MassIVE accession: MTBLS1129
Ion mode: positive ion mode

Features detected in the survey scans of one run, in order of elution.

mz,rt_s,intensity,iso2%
428.289,23,4.6e3,-
388.231,23,4.3e3,-
385.175,23,3.9e3,-
450.162,23,3.6e3,-
375.209,24,1.6e4,-
188.127,24,1.4e4,-
176.125,24,1.4e4,-
371.060,24,1.3e4,-
705.190,24,1.3e4,-
194.048,24,1.2e4,-
186.110,24,7.8e3,-
396.187,24,7.5e3,-
412.161,24,6.6e3,-
112.048,24,6.3e3,-
208.982,24,5.9e3,-
390.236,24,5.9e3,-
346.042,24,5.5e3,-
272.173,24,5.3e3,-
431.045,24,4.1e3,-
314.085,24,4.1e3,-
515.147,24,3.9e3,-
125.070,24,3.2e3,-
465.174,24,3.2e3,-
146.026,24,1.7e4,-
247.041,24,1.4e4,-
327.070,24,1.3e4,-
279.096,24,6.4e3,-
405.209,24,6.1e3,-
166.085,24,5.9e3,-
172.132,24,4.3e3,-
173.091,24,4.1e3,-
596.176,24,3.2e3,-
192.032,24,9.1e3,-
172.956,25,4.5e3,-
131.929,25,4.2e3,-
207.984,25,3.3e3,-
161.979,25,6.1e3,-
136.930,25,2.0e4,-
204.996,25,8.6e3,-
147.112,25,4.2e3,-
223.962,26,3.6e3,-
130.525,26,5.8e3,-
229.152,26,3.9e3,-
193.930,27,7.3e3,-
139.530,27,5.3e3,-
185.113,27,4.1e3,-
224.946,27,4.1e3,-
283.985,27,3.2e3,-
113.033,27,5.6e3,-
247.962,27,5.0e3,-
195.967,28,1.5e4,-
218.980,28,9.7e3,-
169.041,28,3.6e3,-
179.990,28,3.4e3,-
431.044,28,3.9e3,-
172.974,29,5.6e3,-
255.945,29,3.2e3,-
112.005,29,4.3e3,-
165.047,29,3.5e3,-
128.949,30,1.6e4,-
156.039,30,5.0e3,-
123.038,30,4.7e3,-
160.985,30,4.6e3,-
185.022,30,3.5e3,-
118.121,31,5.1e3,-
79.017,31,3.3e3,-
198.940,31,1.8e4,-
77.037,31,1.7e4,-
273.955,31,1.2e4,-
88.021,31,1.0e4,-
231.909,31,7.9e3,-
345.215,31,3.4e3,-
160.134,32,1.1e4,-
159.968,32,6.8e3,-
217.068,32,6.4e3,-
167.012,32,6.3e3,-
111.009,32,3.3e3,-
182.984,32,3.2e3,-
202.038,32,1.1e4,-
196.986,32,1.6e4,-
434.116,32,1.0e4,-
210.018,32,5.3e3,-
150.980,32,4.5e3,-
851.260,32,3.7e3,-
181.008,32,3.3e3,-
259.134,33,2.1e4,-
327.067,33,2.0e4,-
515.145,33,1.7e4,-
186.112,33,1.2e4,-
261.057,33,1.1e4,-
517.260,33,1.0e4,-
263.008,33,5.4e3,-
161.011,33,3.4e3,-
112.050,33,1.0e4,-
596.169,33,8.9e3,-
192.159,33,6.7e3,-
324.057,33,5.7e3,-
236.070,33,1.9e4,-
136.024,33,1.6e4,-
309.049,33,1.6e4,-
